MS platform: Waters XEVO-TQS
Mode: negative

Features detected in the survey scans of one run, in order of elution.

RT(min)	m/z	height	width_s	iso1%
1.80	534.029	5.8e6	16	-
1.80	533.965	4.3e6	21	-
1.80	742.249	3.6e6	26	-
1.80	150.509	3.4e6	55	-
1.80	534.861	3.0e6	21	-
1.80	232.967	2.5e6	18	-
1.85	533.901	4.8e6	24	-
1.85	534.157	4.2e6	34	-
1.85	533.709	4.2e6	32	-
1.85	179.703	3.3e6	34	-
1.85	532.301	3.0e6	13	-
1.85	531.660	2.5e6	16	-
1.89	479.811	8.3e6	11	-
1.89	146.795	3.3e6	16	-
1.89	170.740	2.8e6	37	-
1.89	171.124	2.4e6	18	-
1.93	477.507	1.0e7	13	-
1.93	480.195	9.8e6	8	-
1.93	479.619	8.7e6	8	-
1.93	480.067	7.8e6	16	-
1.93	479.683	7.7e6	13	-
1.93	160.368	7.4e6	32	-
1.93	195.260	6.9e6	11	-
1.93	195.196	4.8e6	11	-
1.93	742.057	4.1e6	16	-
1.93	172.532	3.7e6	29	-
1.93	742.185	3.6e6	16	-
1.93	742.441	2.9e6	18	-
1.93	153.710	2.8e6	13	-
1.93	325.153	2.4e6	29	-
1.93	742.505	2.2e6	16	-
1.93	174.709	2.1e6	26	-
1.98	509.897	1.0e7	11	-
1.98	510.153	1.0e7	11	-
1.98	134.567	1.0e7	13	-
1.98	134.503	1.0e7	13	-
1.98	510.281	8.5e6	13	-
1.98	134.439	8.2e6	11	-
1.98	164.850	8.0e6	18	-
1.98	137.064	7.6e6	8	-
